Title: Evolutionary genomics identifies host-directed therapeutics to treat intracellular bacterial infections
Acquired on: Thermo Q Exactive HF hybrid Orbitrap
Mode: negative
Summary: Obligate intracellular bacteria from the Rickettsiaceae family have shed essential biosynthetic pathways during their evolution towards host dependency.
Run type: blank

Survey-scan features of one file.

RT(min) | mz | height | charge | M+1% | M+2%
9.49 | 802.6080 | 7.7e4 | - | - | -
9.50 | 235.1211 | 6.6e4 | - | - | -
9.50 | 801.8092 | 6.7e4 | - | - | -
9.51 | 691.5477 | 7.9e4 | - | - | -
9.51 | 402.0063 | 6.4e4 | - | - | -
9.52 | 696.4274 | 6.5e4 | - | - | -
9.52 | 595.5428 | 6.6e4 | - | - | -
9.55 | 972.6480 | 9.3e4 | - | - | -
9.58 | 301.7875 | 1.1e5 | - | - | -
9.58 | 1002.8103 | 6.5e4 | - | - | -
9.59 | 867.6364 | 7.8e4 | - | - | -
9.60 | 498.3083 | 7.9e4 | - | - | -
9.61 | 891.5198 | 1.5e5 | 1 | 40 | -
9.62 | 654.5799 | 6.8e4 | - | - | -
9.62 | 299.2592 | 7.5e4 | - | - | -
9.62 | 968.6708 | 7.0e4 | - | - | -
9.63 | 424.1779 | 6.6e4 | - | - | -
9.64 | 520.4096 | 7.3e4 | - | - | -
9.65 | 807.6280 | 6.8e4 | - | - | -
9.66 | 489.1909 | 7.1e4 | - | - | -
9.66 | 353.2162 | 6.4e4 | - | - | -
9.67 | 623.5744 | 7.6e4 | - | - | -
9.67 | 945.6517 | 7.6e4 | - | - | -
9.68 | 901.6453 | 6.5e4 | - | - | -
9.69 | 874.6152 | 9.9e4 | - | - | -
9.70 | 972.6463 | 7.7e4 | - | - | -
9.70 | 848.6317 | 7.6e4 | - | - | -
9.70 | 455.2506 | 6.8e4 | - | - | -
9.70 | 561.3042 | 9.0e4 | - | - | -
9.70 | 934.7308 | 7.4e4 | - | - | -
9.70 | 825.6205 | 7.2e4 | - | - | -
9.71 | 441.2532 | 7.6e4 | - | - | -
9.71 | 535.3865 | 6.6e4 | - | - | -
9.72 | 708.5284 | 9.9e4 | - | - | -
9.72 | 691.5505 | 9.1e4 | - | - | -
9.72 | 799.7157 | 8.2e4 | - | - | -
9.72 | 307.0777 | 6.6e4 | - | - | -
9.73 | 599.5227 | 8.4e4 | - | - | -
9.73 | 301.7870 | 9.8e4 | - | - | -
9.73 | 482.3333 | 7.1e4 | - | - | -
9.74 | 419.2393 | 7.3e4 | - | - | -
9.74 | 469.0290 | 6.8e4 | - | - | -
9.74 | 879.6094 | 6.9e4 | - | - | -
9.75 | 666.5405 | 1.1e5 | - | - | -
9.76 | 251.2016 | 8.4e4 | - | - | -
9.76 | 800.7202 | 6.4e4 | - | - | -
9.77 | 586.3277 | 6.8e4 | - | - | -
9.77 | 626.5087 | 8.5e4 | - | - | -
9.77 | 451.3092 | 7.0e4 | - | - | -
9.78 | 289.0871 | 9.5e4 | - | - | -
9.78 | 407.2833 | 7.4e4 | - | - | -
9.78 | 493.3605 | 1.0e5 | - | - | -
9.78 | 482.3333 | 9.6e4 | - | - | -
9.78 | 331.0003 | 7.5e4 | - | - | -
9.78 | 638.5086 | 7.4e4 | - | - | -
9.79 | 301.7882 | 2.0e5 | - | - | -
9.79 | 634.5058 | 8.7e4 | - | - | -
9.79 | 220.3767 | 7.9e4 | - | - | -
9.79 | 623.5743 | 7.6e4 | - | - | -
9.80 | 976.4715 | 9.0e4 | - | - | -
9.80 | 368.3614 | 8.1e4 | - | - | -
9.80 | 919.7108 | 7.2e4 | - | - | -
9.80 | 789.4777 | 7.0e4 | - | - | -
9.80 | 389.2748 | 6.7e4 | - | - | -
9.80 | 861.4884 | 2.7e5 | 1 | 56 | -
9.80 | 220.3707 | 9.8e4 | - | - | -
9.80 | 704.5563 | 9.4e4 | - | - | -
9.80 | 339.3267 | 8.8e4 | - | - | -
9.80 | 489.1909 | 6.9e4 | - | - | -
9.81 | 374.2735 | 1.3e5 | - | - | -
9.81 | 310.2834 | 8.3e4 | - | - | -
9.81 | 426.9823 | 8.2e4 | - | - | -
9.81 | 517.3003 | 7.8e4 | - | - | -
9.81 | 483.3282 | 6.7e4 | - | - | -
9.81 | 475.4068 | 9.6e4 | - | - | -
9.81 | 382.1308 | 7.0e4 | - | - | -
9.82 | 463.3107 | 7.2e4 | - | - | -
9.83 | 447.2715 | 7.2e4 | - | - | -
9.83 | 348.9661 | 7.0e4 | - | - | -
9.83 | 467.3050 | 8.3e4 | - | - | -
9.83 | 968.6700 | 7.7e4 | - | - | -
9.83 | 383.1750 | 7.2e4 | - | - | -
9.83 | 257.2394 | 6.8e4 | - | - | -
9.85 | 405.2681 | 1.3e5 | - | - | -
9.85 | 753.5492 | 7.7e4 | - | - | -
9.86 | 638.5089 | 8.5e4 | - | - | -
9.86 | 295.2642 | 6.8e4 | - | - | -
9.87 | 796.5992 | 1.4e5 | - | - | -
9.87 | 615.5399 | 7.9e4 | - | - | -
9.90 | 302.0887 | 6.6e4 | - | - | -
9.90 | 874.6151 | 1.3e5 | - | - | -
9.90 | 299.2591 | 7.7e4 | - | - | -
9.90 | 916.6947 | 7.3e4 | - | - | -
9.90 | 463.3099 | 6.5e4 | - | - | -
9.91 | 529.3871 | 6.8e4 | - | - | -
9.91 | 313.2387 | 6.6e4 | - | - | -
9.92 | 706.5582 | 7.9e4 | - | - | -
9.92 | 798.5972 | 6.8e4 | - | - | -
9.92 | 335.2959 | 6.6e4 | - | - | -
9.92 | 658.3681 | 6.6e4 | - | - | -
9.92 | 370.2441 | 6.9e4 | - | - | -
9.93 | 381.3740 | 7.1e4 | - | - | -
9.93 | 844.6544 | 1.4e5 | - | - | -
9.94 | 806.6278 | 1.4e5 | - | - | -
9.94 | 691.5486 | 9.4e4 | - | - | -
9.94 | 473.2425 | 6.4e4 | - | - | -
9.94 | 991.6444 | 6.9e4 | - | - | -
9.95 | 795.5965 | 2.1e5 | - | - | -
9.95 | 797.5960 | 1.3e5 | - | - | -
9.95 | 536.5501 | 1.2e5 | - | - | -
9.95 | 630.3697 | 8.0e4 | - | - | -
9.96 | 285.2708 | 6.9e4 | - | - | -
9.96 | 535.5465 | 3.0e5 | - | - | -
9.97 | 769.7056 | 1.3e5 | - | - | -
9.97 | 691.5420 | 8.4e4 | - | - | -
9.97 | 814.7356 | 7.1e4 | - | - | -
9.97 | 968.6708 | 6.9e4 | - | - | -
9.98 | 843.6523 | 2.0e5 | - | - | -
9.98 | 708.5286 | 1.3e5 | - | - | -
9.98 | 560.3499 | 9.6e4 | - | - | -
9.98 | 747.4314 | 8.8e4 | - | - | -
9.98 | 897.6591 | 6.9e4 | - | - | -
9.98 | 919.6031 | 2.0e5 | - | - | -
9.99 | 489.1907 | 7.6e4 | - | - | -
9.99 | 782.5709 | 7.4e4 | - | - | -
9.99 | 638.5095 | 6.6e4 | - | - | -
9.99 | 663.5205 | 6.7e4 | - | - | -
10.00 | 689.5369 | 8.4e4 | - | - | -
10.00 | 879.6081 | 7.6e4 | - | - | -
10.00 | 789.4784 | 7.1e4 | - | - | -
10.00 | 227.0573 | 6.5e4 | - | - | -
10.00 | 301.7869 | 1.2e5 | - | - | -
10.00 | 813.7318 | 1.1e5 | - | - | -
10.00 | 760.6210 | 8.1e4 | - | - | -
10.00 | 763.5782 | 6.6e4 | - | - | -
10.01 | 873.6118 | 1.8e5 | - | - | -
10.02 | 968.6706 | 1.0e5 | - | - | -
10.02 | 626.5095 | 7.2e4 | - | - | -
10.02 | 640.5251 | 8.0e4 | - | - | -
10.02 | 992.6438 | 7.2e4 | - | - | -
10.03 | 383.1438 | 7.1e4 | - | - | -
10.03 | 895.4945 | 6.5e4 | - | - | -
10.03 | 759.6189 | 1.2e5 | - | - | -
10.03 | 848.6311 | 1.1e5 | - | - | -
10.03 | 935.7306 | 7.3e4 | - | - | -
10.03 | 383.1750 | 7.0e4 | - | - | -
10.05 | 516.4063 | 7.3e4 | - | - | -
10.05 | 636.5218 | 1.1e5 | - | - | -
10.06 | 634.5065 | 8.4e4 | - | - | -
10.06 | 398.2913 | 8.0e4 | - | - | -
10.07 | 807.6284 | 7.3e4 | - | - | -
10.07 | 805.6253 | 2.2e5 | - | - | -
10.08 | 1005.7863 | 7.0e4 | - | - | -
10.09 | 969.6722 | 7.0e4 | - | - | -
10.11 | 301.7893 | 1.7e5 | - | - | -
10.11 | 457.9886 | 7.0e4 | - | - | -
10.11 | 824.6180 | 2.3e5 | - | - | -
10.11 | 920.6053 | 1.3e5 | - | - | -
10.12 | 426.9823 | 8.6e4 | - | - | -
10.12 | 520.4094 | 7.3e4 | - | - | -
10.12 | 821.6436 | 1.7e5 | - | - | -
10.12 | 230.0487 | 7.2e4 | - | - | -
10.13 | 328.1684 | 8.0e4 | - | - | -
10.13 | 747.4311 | 7.8e4 | - | - | -
10.14 | 638.5092 | 7.1e4 | - | - | -
10.15 | 825.6208 | 8.0e4 | - | - | -
10.15 | 473.2425 | 6.8e4 | - | - | -
10.15 | 706.5582 | 1.1e5 | - | - | -
10.15 | 921.6054 | 9.6e4 | - | - | -
10.15 | 583.3528 | 7.4e4 | - | - | -
10.15 | 664.5533 | 7.3e4 | - | - | -
10.16 | 682.5718 | 1.0e5 | - | - | -
10.16 | 1004.7830 | 9.6e4 | - | - | -
10.16 | 289.0871 | 7.0e4 | - | - | -
10.17 | 968.6723 | 6.8e4 | - | - | -
10.17 | 957.7386 | 7.2e4 | - | - | -
10.17 | 935.7310 | 6.7e4 | - | - | -
10.18 | 599.5224 | 8.3e4 | - | - | -
10.18 | 447.2715 | 7.1e4 | - | - | -
10.19 | 586.3276 | 8.5e4 | - | - | -
10.19 | 331.0003 | 7.0e4 | - | - | -
10.19 | 301.7938 | 1.6e5 | - | - | -
10.19 | 916.6959 | 7.1e4 | - | - | -
10.20 | 1005.7862 | 8.4e4 | - | - | -
10.20 | 851.6435 | 7.9e4 | - | - | -
10.21 | 972.6463 | 8.8e4 | - | - | -
10.22 | 284.9903 | 6.7e4 | - | - | -
10.23 | 331.0002 | 7.1e4 | - | - | -
10.23 | 383.1748 | 6.6e4 | - | - | -
10.23 | 704.5565 | 8.1e4 | - | - | -
10.23 | 467.3048 | 7.9e4 | - | - | -
10.24 | 416.0218 | 8.3e4 | - | - | -
10.24 | 971.6452 | 1.0e5 | - | - | -
10.24 | 327.1804 | 9.6e4 | - | - | -
10.24 | 992.6443 | 7.8e4 | - | - | -
10.24 | 381.3741 | 7.2e4 | - | - | -
10.25 | 221.0039 | 6.6e4 | - | - | -
10.26 | 339.3268 | 8.4e4 | - | - | -
10.26 | 879.6091 | 7.1e4 | - | - | -
10.26 | 869.6360 | 7.5e4 | - | - | -
